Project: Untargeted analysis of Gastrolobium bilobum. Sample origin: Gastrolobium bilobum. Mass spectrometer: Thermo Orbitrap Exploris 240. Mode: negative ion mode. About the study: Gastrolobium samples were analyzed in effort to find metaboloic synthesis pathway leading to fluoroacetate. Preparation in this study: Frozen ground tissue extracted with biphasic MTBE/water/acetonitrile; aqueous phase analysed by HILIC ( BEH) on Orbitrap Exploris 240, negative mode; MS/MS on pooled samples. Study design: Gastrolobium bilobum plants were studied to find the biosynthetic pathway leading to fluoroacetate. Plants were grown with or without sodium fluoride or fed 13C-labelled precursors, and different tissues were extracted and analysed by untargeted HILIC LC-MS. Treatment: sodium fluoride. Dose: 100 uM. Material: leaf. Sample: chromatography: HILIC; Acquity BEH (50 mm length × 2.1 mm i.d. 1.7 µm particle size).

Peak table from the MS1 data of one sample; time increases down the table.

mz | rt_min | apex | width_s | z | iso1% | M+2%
287.0885 | 0.52 | 1.2e5 | 4 | - | - | -
227.0612 | 0.52 | 1.1e5 | 3 | - | - | -
428.8450 | 0.52 | 1.1e5 | 2 | - | - | -
504.1724 | 0.52 | 9.8e4 | 2 | - | - | -
202.0727 | 0.52 | 6.9e4 | 2 | - | - | -
296.0450 | 0.52 | 5.6e4 | 1 | - | - | -
448.1098 | 0.52 | 4.7e5 | 2 | 1 | 21 | -
311.8570 | 0.52 | 2.4e5 | 3 | - | - | -
227.0552 | 0.52 | 1.6e5 | 3 | - | - | -
420.1514 | 0.52 | 1.5e5 | 2 | - | - | -
365.8496 | 0.52 | 1.3e5 | 2 | - | - | -
352.9925 | 0.52 | 8.8e4 | 3 | - | - | -
385.1145 | 0.52 | 6.8e4 | 2 | - | - | -
201.9062 | 0.52 | 6.8e4 | 6 | - | - | -
118.9242 | 0.52 | 6.2e4 | 2 | - | - | -
434.2031 | 0.52 | 2.8e5 | 2 | - | - | -
294.0766 | 0.52 | 2.7e5 | 2 | - | - | -
136.8917 | 0.52 | 2.2e5 | 4 | - | - | -
426.1158 | 0.52 | 1.3e5 | 2 | - | - | -
363.1196 | 0.52 | 1.0e5 | 2 | - | - | -
232.8587 | 0.52 | 9.7e4 | 4 | - | - | -
119.9076 | 0.52 | 6.2e4 | 2 | - | - | -
309.8601 | 0.52 | 6.3e5 | 7 | - | - | -
389.0637 | 0.52 | 2.5e5 | 1 | - | - | -
266.0452 | 0.52 | 1.4e5 | 2 | - | - | -
246.9273 | 0.52 | 1.2e5 | 4 | - | - | -
234.8556 | 0.52 | 7.5e4 | 2 | - | - | -
333.8993 | 0.52 | 6.7e4 | 4 | - | - | -
226.8695 | 0.52 | 5.9e4 | 1 | - | - | -
249.8489 | 0.53 | 6.4e5 | 1 | - | - | -
251.8459 | 0.53 | 4.1e5 | 1 | - | - | -
263.0157 | 0.53 | 3.2e5 | 2 | - | - | -
452.1775 | 0.53 | 1.6e5 | 2 | - | - | -
452.1314 | 0.53 | 1.2e5 | 2 | - | - | -
352.0674 | 0.53 | 1.2e5 | 2 | - | - | -
224.8713 | 0.53 | 9.7e4 | 5 | - | - | -
231.0373 | 0.53 | 6.5e4 | 2 | - | - | -
474.0411 | 0.53 | 6.1e4 | 1 | - | - | -
304.0868 | 0.53 | 3.4e5 | 2 | - | - | -
332.8954 | 0.53 | 1.6e5 | 3 | - | - | -
584.1983 | 0.53 | 7.2e4 | 3 | - | - | -
225.8698 | 0.53 | 7.0e4 | 1 | - | - | -
319.8888 | 0.53 | 6.7e4 | 2 | - | - | -
222.8299 | 0.53 | 3.8e5 | 2 | - | - | -
153.8686 | 0.53 | 1.2e5 | 4 | - | - | -
168.0415 | 0.53 | 7.8e4 | 2 | - | - | -
201.0768 | 0.53 | 5.8e4 | 1 | - | - | -
224.8270 | 0.53 | 3.8e5 | 1 | - | - | -
282.8411 | 0.53 | 2.2e5 | 2 | - | - | -
284.8380 | 0.53 | 1.4e5 | 2 | - | - | -
356.1073 | 0.53 | 8.6e4 | 2 | - | - | -
435.2065 | 0.53 | 7.1e4 | 2 | - | - | -
168.0666 | 0.53 | 6.5e4 | 1 | - | - | -
390.1394 | 0.53 | 6.1e4 | 2 | - | - | -
212.8847 | 0.54 | 2.4e5 | 4 | - | - | -
261.8924 | 0.54 | 2.0e5 | 4 | - | - | -
263.8897 | 0.54 | 1.6e5 | 3 | - | - | -
199.8050 | 0.54 | 1.4e5 | 3 | - | - | -
226.8240 | 0.54 | 1.2e5 | 2 | - | - | -
304.1037 | 0.54 | 7.2e4 | 4 | - | - | -
203.0496 | 0.54 | 2.9e5 | 2 | - | - | -
417.2132 | 0.54 | 1.0e5 | 2 | - | - | -
355.1035 | 0.54 | 4.1e5 | 2 | - | - | -
195.8109 | 0.54 | 2.0e5 | 3 | - | - | -
188.8948 | 0.54 | 6.2e4 | 5 | - | - | -
197.8522 | 0.54 | 6.2e4 | 2 | - | - | -
122.8944 | 0.54 | 5.1e4 | 2 | - | - | -
297.8692 | 0.54 | 1.8e5 | 3 | - | - | -
155.8657 | 0.54 | 9.5e4 | 3 | - | - | -
383.8475 | 0.54 | 6.3e4 | 2 | - | - | -
227.9731 | 0.54 | 6.1e4 | 2 | - | - | -
258.8190 | 0.54 | 5.5e4 | 2 | - | - | -
307.8893 | 0.54 | 5.2e4 | 1 | - | - | -
197.8079 | 0.54 | 2.5e5 | 3 | - | - | -
215.8807 | 0.54 | 1.2e5 | 4 | - | - | -
168.8871 | 0.54 | 1.1e5 | 4 | - | - | -
366.8572 | 0.54 | 1.1e5 | 4 | - | - | -
301.8631 | 0.54 | 6.3e4 | 2 | - | - | -
244.9756 | 0.55 | 1.2e5 | 2 | - | - | -
261.9656 | 0.55 | 9.5e4 | 2 | - | - | -
261.8132 | 0.55 | 5.4e4 | 2 | - | - | -
213.0381 | 0.55 | 5.2e4 | 2 | - | - | -
256.8220 | 0.55 | 5.1e4 | 3 | - | - | -
257.8192 | 0.55 | 6.3e5 | 4 | - | - | -
186.8976 | 0.55 | 2.1e5 | 4 | - | - | -
289.0718 | 0.55 | 6.8e4 | 2 | - | - | -
83.0502 | 0.55 | 6.4e4 | 1 | - | - | -
253.8269 | 0.55 | 5.1e4 | 4 | - | - | -
259.8161 | 0.55 | 2.0e5 | 4 | - | - | -
299.8661 | 0.55 | 1.6e5 | 3 | - | - | -
292.8964 | 0.55 | 7.0e4 | 4 | - | - | -
263.9498 | 0.55 | 7.0e4 | 2 | - | - | -
305.8922 | 0.55 | 5.7e4 | 2 | - | - | -
68.0016 | 0.55 | 1.1e5 | 2 | - | - | -
194.8557 | 0.55 | 8.8e4 | 4 | - | - | -
244.9850 | 0.55 | 7.1e4 | 1 | - | - | -
230.0283 | 0.55 | 5.3e4 | 2 | - | - | -
229.9010 | 0.56 | 1.5e5 | 4 | - | - | -
302.0882 | 0.56 | 2.5e5 | 2 | 1 | 13 | -
213.8835 | 0.56 | 1.6e5 | 5 | - | - | -
239.0925 | 0.56 | 4.9e5 | 2 | 1 | 15 | -
432.1959 | 0.56 | 1.0e5 | 3 | - | - | -
449.1859 | 0.56 | 3.3e5 | 4 | - | - | -
357.0980 | 0.56 | 2.9e5 | 4 | 1 | 23 | -
196.8532 | 0.57 | 8.5e4 | 4 | - | - | -
225.0041 | 0.57 | 6.6e4 | 3 | - | - | -
389.1355 | 0.57 | 1.4e5 | 6 | - | - | -
243.1239 | 0.58 | 9.2e4 | 3 | - | - | -
306.1197 | 0.58 | 7.7e4 | 3 | - | - | -
141.8682 | 0.59 | 5.5e4 | 4 | - | - | -
191.8551 | 0.59 | 1.3e5 | 7 | - | - | -
316.9094 | 0.59 | 1.0e5 | 15 | - | - | -
267.0875 | 0.59 | 5.0e4 | 3 | - | - | -
185.8657 | 0.59 | 8.0e4 | 8 | - | - | -
447.0932 | 0.59 | 6.0e4 | 2 | - | - | -
396.1512 | 0.60 | 2.5e5 | 3 | 1 | 17 | -
264.9533 | 0.60 | 9.1e4 | 2 | - | - | -
132.8679 | 0.60 | 1.5e5 | 19 | - | - | -
129.9758 | 0.60 | 1.4e5 | 19 | - | - | -
379.1610 | 0.60 | 9.5e4 | 3 | - | - | -
452.2038 | 0.60 | 6.1e4 | 3 | - | - | -
382.1616 | 0.60 | 9.9e4 | 2 | - | - | -
253.0315 | 0.60 | 9.5e4 | 7 | - | - | -
161.0456 | 0.60 | 9.0e4 | 3 | - | - | -
200.0200 | 0.60 | 7.3e4 | 8 | - | - | -
280.1038 | 0.60 | 6.8e4 | 2 | - | - | -
229.9372 | 0.60 | 3.5e5 | 23 | - | - | -
247.9993 | 0.60 | 2.3e5 | 1 | 1 | 13 | -
157.9677 | 0.60 | 1.9e5 | 2 | - | - | -
191.0733 | 0.60 | 1.8e5 | 1 | - | - | -
201.9575 | 0.60 | 1.8e5 | 2 | - | - | -
217.1081 | 0.60 | 1.8e5 | 2 | - | - | -
171.0663 | 0.60 | 1.7e5 | 5 | - | - | -
185.9625 | 0.60 | 1.4e5 | 2 | - | - | -
197.8898 | 0.60 | 1.2e5 | 18 | - | - | -
212.9792 | 0.60 | 1.1e5 | 5 | - | - | -
173.0455 | 0.60 | 8.7e4 | 2 | - | - | -
245.9838 | 0.60 | 5.8e4 | 2 | - | - | -
87.0087 | 0.60 | 5.4e4 | 7 | - | - | -
247.9630 | 0.61 | 4.1e5 | 2 | - | - | -
173.9625 | 0.61 | 3.3e5 | 2 | - | - | -
163.0401 | 0.61 | 2.9e5 | 2 | 1 | 9 | -
89.0244 | 0.61 | 2.5e5 | 17 | - | - | -
185.0819 | 0.61 | 2.3e5 | 2 | 1 | 10 | -
233.9295 | 0.61 | 1.9e5 | 14 | - | - | -
404.1199 | 0.61 | 1.5e5 | 2 | - | - | -
311.1687 | 0.61 | 1.4e5 | 17 | - | - | -
80.9748 | 0.61 | 1.2e5 | 8 | - | - | -
50.0224 | 0.61 | 7.1e4 | 2 | - | - | -
425.1765 | 0.61 | 5.7e4 | 2 | - | - | -
388.0886 | 0.61 | 3.1e5 | 3 | 1 | 20 | -
190.9653 | 0.61 | 1.3e5 | 2 | - | - | -
129.0557 | 0.61 | 1.3e5 | 3 | - | - | -
387.1299 | 0.61 | 9.2e4 | 2 | - | - | -
344.9791 | 0.61 | 6.9e4 | 7 | - | - | -
249.9423 | 0.61 | 6.4e4 | 4 | - | - | -
362.9697 | 0.61 | 2.4e5 | 13 | 1 | 11 | -
318.9800 | 0.61 | 8.5e4 | 6 | - | - | -
267.9529 | 0.61 | 5.8e4 | 5 | - | - | -
171.0298 | 0.61 | 5.2e4 | 2 | - | - | -
423.1791 | 0.61 | 2.1e5 | 3 | 1 | 22 | -
118.9926 | 0.61 | 1.7e5 | 18 | - | - | -
325.1843 | 0.61 | 1.1e5 | 6 | - | - | -
188.9497 | 0.61 | 9.6e4 | 2 | - | - | -
233.9365 | 0.62 | 1.3e5 | 13 | - | - | -
68.9958 | 0.62 | 8.7e4 | 10 | - | - | -
99.9258 | 0.62 | 7.0e4 | 6 | - | - | -
171.9469 | 0.62 | 8.4e4 | 9 | - | - | -
129.0193 | 0.62 | 6.9e4 | 3 | - | - | -
570.1101 | 0.62 | 5.5e4 | 5 | - | - | -
346.1143 | 0.62 | 5.4e4 | 2 | - | - | -
227.0541 | 0.62 | 3.6e5 | 1 | - | - | -
227.0610 | 0.62 | 1.2e5 | 1 | - | - | -
300.1089 | 0.62 | 1.1e5 | 2 | - | - | -
507.1146 | 0.62 | 1.1e5 | 4 | - | - | -
501.1953 | 0.62 | 8.1e4 | 6 | - | - | -
363.1047 | 0.63 | 6.8e4 | 1 | - | - | -
275.9061 | 0.63 | 6.8e4 | 11 | - | - | -
340.1249 | 0.63 | 5.9e4 | 2 | - | - | -
175.9812 | 0.63 | 7.9e4 | 11 | - | - | -
165.0226 | 0.63 | 7.2e4 | 5 | - | - | -
133.9918 | 0.63 | 6.6e4 | 2 | - | - | -
93.0078 | 0.64 | 4.0e5 | 1 | - | - | -
231.0809 | 0.64 | 1.9e5 | 4 | - | - | -
421.1638 | 0.64 | 1.2e5 | 4 | 1 | 24 | -
431.1923 | 0.64 | 4.7e5 | 4 | - | - | -
174.0594 | 0.65 | 1.9e5 | 10 | - | - | -
499.1798 | 0.65 | 9.3e4 | 3 | - | - | -
468.1260 | 0.65 | 5.0e4 | 2 | - | - | -
432.1957 | 0.65 | 1.1e5 | 4 | - | - | -
102.9488 | 0.66 | 7.8e4 | 23 | - | - | -
215.0562 | 0.66 | 1.4e5 | 3 | - | - | -
102.0196 | 0.66 | 6.0e4 | 3 | - | - | -
93.0079 | 0.66 | 4.1e5 | 5 | - | - | -
173.9262 | 0.67 | 3.4e5 | 26 | - | - | -
339.8384 | 0.67 | 8.5e4 | 13 | - | - | -
229.9010 | 0.67 | 8.2e4 | 14 | - | - | -
377.1818 | 0.67 | 7.1e4 | 5 | - | - | -
97.0294 | 0.67 | 9.5e4 | 2 | - | - | -
239.0925 | 0.67 | 7.7e4 | 2 | - | - | -
540.0996 | 0.67 | 6.5e5 | 6 | - | - | -
273.0229 | 0.67 | 1.4e5 | 2 | - | - | -
53.0120 | 0.67 | 9.6e4 | 5 | - | - | -
394.1719 | 0.67 | 6.9e4 | 5 | - | - | -
244.0074 | 0.67 | 6.9e4 | 2 | - | - | -
258.9550 | 0.67 | 5.8e4 | 2 | - | - | -
325.0929 | 0.67 | 5.8e4 | 3 | - | - | -
454.2295 | 0.67 | 5.3e4 | 2 | - | - | -
159.0299 | 0.68 | 6.4e5 | 3 | 1 | 8 | -
478.1072 | 0.68 | 5.6e5 | 6 | 1 | 20 | -
222.0255 | 0.68 | 2.5e5 | 3 | 1 | 10 | -
541.1030 | 0.68 | 1.9e5 | 5 | - | - | -
132.0302 | 0.68 | 1.1e5 | 2 | - | - | -
545.0913 | 0.68 | 8.2e4 | 3 | - | - | -
375.0909 | 0.68 | 6.9e4 | 3 | - | - | -
240.0361 | 0.68 | 5.3e5 | 4 | 1 | 8 | -
291.0334 | 0.68 | 1.9e5 | 4 | - | - | -
362.8754 | 0.69 | 5.9e4 | 10 | - | - | -
213.0171 | 0.69 | 1.5e5 | 4 | - | - | -
232.1190 | 0.69 | 7.9e4 | 2 | - | - | -
177.0404 | 0.69 | 1.2e5 | 4 | - | - | -
295.1147 | 0.69 | 9.1e4 | 3 | - | - | -
296.1000 | 0.69 | 6.8e4 | 3 | - | - | -
206.0670 | 0.70 | 3.8e5 | 3 | - | - | -
223.0462 | 0.70 | 1.0e5 | 4 | - | - | -
390.1855 | 0.70 | 5.0e4 | 2 | - | - | -
223.0571 | 0.70 | 2.8e5 | 3 | 1 | 9 | -
281.0626 | 0.70 | 1.1e5 | 5 | - | - | -
389.1818 | 0.71 | 2.3e5 | 4 | - | - | -
314.0131 | 0.71 | 8.2e4 | 11 | - | - | -
196.0382 | 0.71 | 5.8e4 | 3 | - | - | -
203.9367 | 0.71 | 5.4e4 | 1 | - | - | -
452.1774 | 0.72 | 1.1e5 | 3 | - | - | -
385.1141 | 0.72 | 8.5e4 | 4 | 1 | 20 | -
297.1531 | 0.72 | 7.1e4 | 13 | - | - | -
215.8768 | 0.72 | 5.0e4 | 2 | - | - | -
323.1350 | 0.72 | 9.9e4 | 4 | - | - | -
349.8671 | 0.72 | 6.6e4 | 8 | - | - | -
296.0625 | 0.72 | 6.0e4 | 4 | - | - | -
252.0474 | 0.72 | 5.1e4 | 11 | - | - | -
448.1098 | 0.73 | 8.4e4 | 3 | - | - | -
171.8315 | 0.73 | 6.2e4 | 2 | - | - | -
256.0311 | 0.73 | 5.8e4 | 11 | - | - | -
233.0667 | 0.73 | 5.7e4 | 2 | - | - | -
177.9031 | 0.73 | 5.7e4 | 9 | - | - | -
188.9418 | 0.73 | 8.1e4 | 12 | - | - | -
423.1613 | 0.73 | 5.5e4 | 4 | - | - | -
175.0612 | 0.74 | 5.4e5 | 8 | - | - | -
421.1636 | 0.74 | 1.5e5 | 3 | 1 | 23 | -
389.1350 | 0.74 | 1.1e5 | 4 | 1 | 30 | -
167.8367 | 0.74 | 7.5e4 | 6 | - | - | -
390.8703 | 0.75 | 1.1e5 | 24 | - | - | -
162.0853 | 0.75 | 1.1e5 | 4 | - | - | -
419.1027 | 0.75 | 7.3e4 | 3 | - | - | -
181.0718 | 0.75 | 6.6e4 | 2 | - | - | -
134.0472 | 0.75 | 3.8e5 | 1 | - | - | -
209.0431 | 0.75 | 1.3e5 | 2 | - | - | -
250.0569 | 0.75 | 1.3e5 | 2 | - | - | -
286.9863 | 0.75 | 1.2e5 | 3 | - | - | -
235.0208 | 0.75 | 9.4e4 | 10 | - | - | -
164.8361 | 0.75 | 9.3e4 | 9 | - | - | -
162.8391 | 0.75 | 2.4e5 | 13 | - | - | -
195.8109 | 0.75 | 1.0e5 | 4 | - | - | -
225.0172 | 0.75 | 7.2e4 | 2 | - | - | -
272.0389 | 0.75 | 5.3e4 | 2 | - | - | -
418.0992 | 0.75 | 3.9e5 | 4 | - | - | -
197.9632 | 0.75 | 1.3e5 | 14 | - | - | -
134.8652 | 0.75 | 1.1e5 | 17 | - | - | -
176.0645 | 0.75 | 5.9e4 | 7 | - | - | -
355.1035 | 0.76 | 3.0e5 | 3 | 1 | 20 | -
169.8340 | 0.76 | 1.1e5 | 8 | - | - | -
259.8162 | 0.76 | 7.7e4 | 4 | - | - | -
199.8051 | 0.76 | 7.6e4 | 5 | - | - | -
246.0595 | 0.76 | 7.2e4 | 4 | - | - | -
391.0803 | 0.76 | 6.2e4 | 3 | - | - | -
160.8420 | 0.76 | 2.2e5 | 16 | - | - | -
244.0044 | 0.76 | 1.5e5 | 3 | - | - | -
197.8080 | 0.76 | 1.3e5 | 4 | - | - | -
194.9058 | 0.76 | 1.0e5 | 17 | - | - | -
261.0070 | 0.76 | 5.4e4 | 3 | - | - | -
213.8795 | 0.76 | 1.0e5 | 6 | - | - | -
258.9159 | 0.77 | 1.3e5 | 18 | - | - | -
299.9192 | 0.77 | 1.2e5 | 23 | - | - | -
134.8946 | 0.78 | 1.7e5 | 17 | - | - | -
173.0455 | 0.78 | 8.7e4 | 3 | - | - | -
285.9086 | 0.78 | 5.5e4 | 8 | - | - | -
512.2040 | 0.78 | 5.5e4 | 7 | - | - | -
131.0350 | 0.78 | 5.2e5 | 1 | - | - | -
227.0543 | 0.78 | 5.5e4 | 3 | - | - | -
296.1364 | 0.78 | 1.8e5 | 3 | - | - | -
215.0925 | 0.78 | 5.2e4 | 4 | - | - | -
327.0874 | 0.79 | 7.6e4 | 8 | - | - | -
498.0243 | 0.79 | 7.7e4 | 3 | - | - | -
180.8997 | 0.80 | 1.2e5 | 16 | - | - | -
230.9601 | 0.80 | 1.0e5 | 2 | - | - | -
115.0401 | 0.80 | 7.9e4 | 5 | - | - | -
234.9727 | 0.80 | 6.8e4 | 7 | - | - | -
216.0125 | 0.80 | 8.3e4 | 2 | - | - | -
387.1298 | 0.80 | 5.3e4 | 4 | - | - | -
310.1157 | 0.80 | 6.4e4 | 3 | - | - | -
323.0620 | 0.80 | 5.9e4 | 3 | - | - | -
199.0224 | 0.80 | 5.1e4 | 3 | - | - | -
188.9332 | 0.80 | 8.5e4 | 21 | - | - | -
363.0808 | 0.81 | 7.2e4 | 4 | - | - | -
337.0695 | 0.81 | 1.6e5 | 4 | - | - | -
233.9431 | 0.81 | 1.3e5 | 9 | - | - | -
348.0338 | 0.81 | 5.4e4 | 7 | - | - | -
358.1012 | 0.82 | 7.8e4 | 4 | - | - | -
279.9778 | 0.82 | 6.4e4 | 7 | - | - | -
339.0666 | 0.82 | 5.5e4 | 5 | - | - | -
415.0858 | 0.82 | 7.2e4 | 3 | - | - | -
364.0887 | 0.82 | 6.4e5 | 4 | 1 | 17 | -
135.0444 | 0.82 | 1.6e5 | 8 | - | - | -
348.1020 | 0.82 | 1.3e5 | 4 | - | - | -
192.9287 | 0.82 | 8.9e4 | 18 | - | - | -
299.0405 | 0.83 | 7.0e4 | 7 | - | - | -
180.9730 | 0.83 | 6.2e4 | 6 | - | - | -
102.9568 | 0.83 | 5.5e4 | 3 | - | - | -
118.9242 | 0.83 | 5.4e4 | 11 | - | - | -
357.0981 | 0.83 | 1.9e5 | 5 | - | - | -
227.0590 | 0.83 | 6.3e4 | 6 | - | - | -
146.9227 | 0.84 | 5.3e4 | 1 | - | - | -
57.9757 | 0.84 | 6.7e4 | 2 | - | - | -
316.0553 | 0.84 | 6.1e4 | 10 | - | - | -
326.9034 | 0.84 | 5.4e4 | 13 | - | - | -
231.9453 | 0.85 | 1.7e5 | 9 | - | - | -
452.2138 | 0.85 | 5.7e4 | 3 | - | - | -
389.1089 | 0.85 | 5.7e4 | 3 | - | - | -
345.1191 | 0.85 | 1.1e5 | 4 | - | - | -
136.8917 | 0.85 | 6.8e4 | 13 | - | - | -
362.1095 | 0.86 | 5.8e4 | 4 | - | - | -
233.9725 | 0.86 | 6.4e5 | 8 | - | - | -
185.9473 | 0.86 | 5.5e4 | 1 | - | - | -
172.0209 | 0.86 | 3.2e5 | 7 | - | - | -
262.9753 | 0.86 | 1.6e5 | 7 | - | - | -
198.0400 | 0.86 | 1.4e5 | 7 | - | - | -
320.9807 | 0.86 | 8.0e4 | 7 | - | - | -
172.0252 | 0.87 | 1.0e5 | 18 | - | - | -
252.9465 | 0.87 | 5.0e4 | 4 | - | - | -
231.0772 | 0.87 | 4.9e5 | 13 | - | - | -
180.0527 | 0.87 | 2.5e5 | 7 | - | - | -
388.0886 | 0.87 | 7.5e4 | 4 | - | - | -
287.1502 | 0.87 | 5.8e4 | 4 | - | - | -
293.1762 | 0.87 | 5.2e4 | 5 | - | - | -
93.0079 | 0.87 | 4.2e5 | 10 | - | - | -
407.1348 | 0.87 | 6.7e4 | 4 | - | - | -
135.0506 | 0.88 | 4.5e5 | 7 | - | - | -
299.0653 | 0.88 | 6.3e4 | 9 | - | - | -
294.0745 | 0.88 | 6.1e4 | 4 | - | - | -
99.0087 | 0.89 | 4.1e5 | 4 | - | - | -
100.0040 | 0.89 | 4.0e5 | 2 | - | - | -
318.9396 | 0.89 | 7.4e4 | 6 | - | - | -
235.0584 | 0.90 | 1.9e5 | 3 | - | - | -
128.9596 | 0.90 | 1.8e5 | 26 | - | - | -
100.0040 | 0.90 | 4.6e5 | 1 | - | - | -
381.0674 | 0.90 | 1.1e5 | 4 | - | - | -
299.0773 | 0.90 | 9.7e4 | 3 | - | - | -
157.0143 | 0.91 | 1.8e5 | 3 | - | - | -
232.0809 | 0.91 | 7.9e4 | 7 | - | - | -
127.9243 | 0.91 | 6.6e4 | 3 | - | - | -
274.0191 | 0.91 | 5.3e4 | 2 | - | - | -
72.9931 | 0.92 | 2.0e5 | 4 | - | - | -
341.0301 | 0.92 | 7.1e4 | 2 | - | - | -
213.0171 | 0.92 | 5.4e5 | 3 | - | - | -
150.0561 | 0.92 | 2.4e5 | 4 | - | - | -
159.0299 | 0.92 | 9.4e4 | 3 | - | - | -
189.9316 | 0.92 | 6.7e4 | 22 | - | - | -
88.0040 | 0.92 | 5.6e4 | 1 | - | - | -
336.9990 | 0.92 | 5.6e4 | 6 | - | - | -
223.0460 | 0.92 | 4.3e5 | 3 | 1 | 9 | -
291.0334 | 0.92 | 2.4e5 | 3 | - | - | -
149.0455 | 0.92 | 5.1e4 | 3 | - | - | -
415.0859 | 0.93 | 5.7e4 | 4 | - | - | -
126.9050 | 0.93 | 5.0e4 | 4 | - | - | -
365.0919 | 0.93 | 9.6e4 | 3 | - | - | -
137.0357 | 0.93 | 9.2e4 | 3 | - | - | -
227.0561 | 0.93 | 6.6e4 | 5 | - | - | -
215.0142 | 0.93 | 1.9e5 | 3 | - | - | -
119.9470 | 0.93 | 6.6e4 | 5 | - | - | -
450.1981 | 0.93 | 2.7e5 | 3 | 1 | 22 | -
435.2240 | 0.93 | 1.6e5 | 3 | - | - | -
157.0507 | 0.93 | 9.3e4 | 5 | - | - | -
339.0669 | 0.93 | 5.6e4 | 4 | - | - | -
337.0688 | 0.93 | 1.5e5 | 3 | - | - | -
452.2139 | 0.93 | 8.1e4 | 3 | - | - | -
423.1793 | 0.93 | 6.7e4 | 3 | - | - | -
194.0459 | 0.94 | 1.3e5 | 6 | - | - | -
163.8974 | 0.94 | 5.8e4 | 3 | - | - | -
263.0407 | 0.94 | 5.1e4 | 2 | - | - | -
447.0934 | 0.94 | 7.1e4 | 4 | - | - | -
286.0179 | 0.94 | 5.5e4 | 4 | - | - | -
433.2080 | 0.94 | 2.4e5 | 4 | 1 | 25 | -
111.0087 | 0.95 | 4.7e5 | 1 | - | - | -
253.0314 | 0.95 | 1.3e5 | 4 | - | - | -
68.9958 | 0.95 | 6.1e4 | 11 | - | - | -
174.9262 | 0.95 | 5.5e4 | 2 | - | - | -
173.0819 | 0.96 | 1.4e5 | 3 | - | - | -
273.9423 | 0.96 | 7.8e4 | 2 | - | - | -
293.0345 | 0.96 | 7.2e4 | 5 | - | - | -
230.9678 | 0.96 | 5.6e4 | 2 | - | - | -
